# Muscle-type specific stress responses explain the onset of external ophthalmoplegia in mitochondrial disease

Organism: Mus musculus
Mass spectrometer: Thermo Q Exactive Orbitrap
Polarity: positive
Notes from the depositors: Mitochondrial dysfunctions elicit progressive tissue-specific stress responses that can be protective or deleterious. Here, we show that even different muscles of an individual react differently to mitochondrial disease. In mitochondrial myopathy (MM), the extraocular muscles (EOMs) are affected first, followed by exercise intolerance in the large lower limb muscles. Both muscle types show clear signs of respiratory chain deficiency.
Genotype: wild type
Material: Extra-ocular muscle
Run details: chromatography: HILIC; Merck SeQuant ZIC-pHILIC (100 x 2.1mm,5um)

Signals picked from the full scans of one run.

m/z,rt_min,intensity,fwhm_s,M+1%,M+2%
444.796,14.24,2.0e5,31,-,-
146.932,14.24,1.9e5,8,-,-
277.095,14.24,1.4e5,54,-,-
118.090,14.24,1.3e5,37,-,-
198.876,14.24,1.2e5,29,-,-
58.065,14.26,1.9e5,38,-,-
96.928,14.28,6.6e5,38,-,-
306.884,14.28,3.6e5,36,-,-
160.909,14.28,1.9e5,20,-,-
212.852,14.28,1.7e5,28,-,-
124.944,14.28,1.2e5,47,-,-
59.061,14.30,2.1e6,44,-,-
298.813,14.30,7.5e5,27,-,-
118.082,14.30,1.6e5,47,-,-
80.954,14.32,7.7e5,21,-,-
322.858,14.32,2.3e5,32,-,-
83.060,14.34,1.8e6,7,-,-
180.872,14.34,1.3e5,27,-,-
144.934,14.38,1.7e5,7,-,-
144.923,14.41,2.0e5,12,-,-
160.896,14.41,1.7e5,9,-,-
127.106,14.43,1.9e5,27,-,-
109.076,14.45,1.9e5,29,-,-
126.103,14.49,2.7e6,28,-,-
74.094,14.49,1.3e5,31,-,-
83.060,14.51,2.1e6,21,-,-
144.933,14.51,1.3e5,17,-,-
104.071,14.57,1.1e6,7,-,-
158.129,14.59,1.2e5,15,-,-
58.065,14.65,1.9e5,11,-,-
90.091,14.67,4.8e5,39,-,-
322.077,14.67,1.7e5,11,-,-
58.065,14.75,2.0e5,10,-,-
131.118,14.75,1.3e5,19,-,-
132.077,14.83,9.7e5,5,-,-
160.901,14.85,2.3e6,14,-,-
347.229,14.87,1.9e5,19,15,-
83.060,14.91,1.8e6,12,-,-
104.071,14.91,1.2e6,30,-,-
298.187,14.93,2.3e5,24,14,-
62.060,14.99,1.8e6,7,-,-
104.107,15.01,2.2e6,6,11,-
58.065,15.05,1.9e5,12,-,-
191.139,15.07,2.8e5,17,-,-
74.098,15.07,2.5e5,6,-,-
133.097,15.11,1.7e6,18,6,-
116.071,15.11,5.9e5,30,-,-
177.087,15.11,2.1e5,15,-,-
70.065,15.11,1.8e5,37,-,-
144.927,15.13,1.9e6,20,-,-
115.087,15.15,1.7e5,18,-,-
218.150,15.17,3.0e5,18,14,-
118.083,15.23,1.7e5,15,-,-
59.061,15.24,1.7e6,23,-,-
83.060,15.24,1.7e6,15,-,-
369.250,15.24,1.2e5,20,-,-
357.250,15.26,1.2e6,20,-,-
63.064,15.26,2.5e5,25,-,-
61.040,15.30,5.7e5,21,-,-
58.065,15.32,9.4e5,8,-,-
88.076,15.32,6.9e5,6,-,-
171.113,15.34,2.6e6,522,-,-
179.129,15.34,2.2e6,5,18,-
83.060,15.34,1.8e6,8,-,-
139.018,15.34,1.2e6,38,-,-
60.081,15.34,9.8e5,8,-,-
194.118,15.34,4.6e5,276,-,-
202.886,15.34,3.4e5,22,-,-
222.113,15.34,3.4e5,70,12,-
144.982,15.34,3.0e5,46,-,-
186.912,15.34,2.8e5,14,-,-
358.253,15.34,2.5e5,18,-,-
182.024,15.34,2.4e5,15,-,-
166.046,15.34,2.4e5,12,-,-
226.904,15.34,1.8e5,41,-,-
173.081,15.34,1.7e5,43,-,-
236.870,15.34,1.7e5,18,-,-
186.185,15.34,1.5e5,12,-,-
212.149,15.34,1.5e5,9,-,-
282.871,15.34,1.4e5,34,-,-
186.113,15.34,1.3e5,7,-,-
104.135,15.36,2.5e5,6,-,-
74.094,15.38,1.5e5,16,-,-
118.091,15.38,1.2e5,51,-,-
114.066,15.42,2.3e6,101,-,-
83.060,15.42,2.0e6,8,-,-
82.053,15.42,5.1e5,104,-,-
104.077,15.42,2.2e5,19,-,-
59.061,15.46,1.7e6,29,-,-
179.129,15.48,6.6e5,5,-,-
139.123,15.48,5.0e5,175,-,-
198.185,15.48,3.4e5,29,-,-
157.097,15.48,2.6e5,15,-,-
196.170,15.48,1.8e5,49,-,-
137.046,15.48,1.7e5,269,-,-
58.065,15.50,1.8e6,11,4,-
60.081,15.50,1.7e6,5,4,-
325.161,15.50,1.9e5,16,-,-
104.113,15.52,9.0e5,5,-,-
104.123,15.52,1.9e5,14,-,-
508.003,15.52,1.8e5,46,-,-
236.864,15.52,1.8e5,15,-,-
83.060,15.54,2.1e6,19,-,-
88.076,15.54,9.4e5,13,5,-
105.104,15.56,1.2e6,21,-,-
59.073,15.56,4.2e5,28,-,-
144.102,15.56,2.2e5,23,-,-
212.846,15.56,2.1e5,19,-,-
158.916,15.56,2.0e5,8,-,-
111.092,15.56,1.6e5,38,-,-
331.002,15.56,1.5e5,52,-,-
83.060,15.58,2.0e6,5,-,-
123.055,15.58,8.1e5,177,-,-
113.107,15.58,2.1e5,39,-,-
104.117,15.60,4.5e5,12,-,-
61.040,15.62,6.8e5,38,-,-
104.135,15.62,5.0e5,16,-,-
180.898,15.62,2.8e5,16,-,-
196.872,15.62,2.6e5,18,-,-
104.129,15.62,1.3e5,19,-,-
104.085,15.62,1.2e5,18,-,-
60.081,15.64,1.9e6,7,-,-
104.100,15.64,4.5e5,14,-,-
158.916,15.64,2.2e5,11,-,-
104.094,15.64,1.8e5,29,-,-
310.816,15.64,1.5e5,12,-,-
153.960,15.64,1.5e5,12,-,-
88.076,15.66,9.5e5,22,-,-
174.890,15.66,2.5e5,15,-,-
193.134,15.66,2.3e5,57,-,-
199.942,15.66,1.5e5,13,-,-
104.023,15.66,1.3e5,18,-,-
294.842,15.66,1.2e5,8,-,-
104.079,15.67,5.1e5,13,-,-
104.117,15.67,2.6e5,12,-,-
104.096,15.67,2.6e5,22,-,-
62.060,15.69,2.1e6,9,-,-
104.119,15.69,3.3e5,7,-,-
104.097,15.69,3.1e5,25,-,-
161.129,15.73,1.8e6,18,6,-
60.081,15.73,1.3e6,11,-,-
74.060,15.73,3.5e5,197,-,-
189.135,15.75,1.6e6,13,7,-
139.018,15.75,1.3e6,20,-,-
105.113,15.75,3.6e5,9,-,-
180.105,15.75,3.2e5,16,-,-
64.016,15.79,8.3e5,19,-,-
104.134,15.81,1.5e5,7,-,-
83.060,15.83,1.7e6,14,-,-
59.061,15.85,1.6e6,7,-,-
86.060,15.89,2.6e5,81,-,-
76.076,15.93,6.3e5,14,-,-
188.139,15.95,2.1e5,19,-,-
180.105,15.99,1.9e5,13,-,-
103.087,16.03,1.8e5,24,-,-
265.112,16.13,2.8e5,42,15,-
115.087,16.17,1.2e5,33,-,-
134.118,16.25,2.3e5,28,-,-
104.071,16.27,1.6e6,89,-,-
112.087,16.29,6.7e5,8,-,-
191.077,16.31,3.5e5,20,-,-
69.045,16.31,3.4e5,85,-,-
214.099,16.31,1.2e5,33,-,-
147.106,16.31,1.2e5,18,-,-
250.051,16.33,4.2e5,26,-,-
58.065,16.33,3.2e5,14,-,-
191.103,16.36,2.3e6,15,8,-
194.085,16.36,2.1e6,328,-,-
148.116,16.36,1.8e6,15,2,22
169.095,16.36,1.1e6,18,9,-
84.081,16.36,1.0e6,12,6,-
185.069,16.36,5.7e5,17,-,-
257.153,16.36,3.5e5,32,12,-
123.594,16.36,1.5e5,5,-,-
267.113,16.36,1.4e5,19,-,-
207.051,16.36,1.4e5,17,-,-
358.200,16.38,9.8e5,14,16,4
293.218,16.38,3.4e5,12,17,-
129.102,16.38,3.2e5,15,9,-
247.178,16.38,1.3e5,14,-,-
147.108,16.40,2.1e5,13,-,-
118.082,16.40,1.2e5,26,-,-
83.060,16.42,1.3e6,21,-,-
61.040,16.42,6.0e5,26,-,-
128.071,16.42,2.5e5,25,10,-
226.086,16.42,1.4e5,20,-,-
144.982,16.44,2.0e5,96,-,-
147.107,16.44,2.0e5,17,-,-
118.082,16.44,1.4e5,31,-,-
212.085,16.44,1.2e5,15,-,-
75.100,16.64,4.3e5,12,-,-
132.077,16.68,2.0e6,5,-,-
118.082,16.70,1.3e5,43,-,-
164.128,16.72,2.1e5,29,-,-
58.065,16.82,1.9e5,9,-,-
113.084,16.86,1.4e5,19,-,-
148.097,16.92,3.6e5,19,-,-
83.060,16.94,1.3e6,17,-,-
61.040,16.94,6.3e5,19,-,-
118.091,16.96,1.2e5,196,-,-
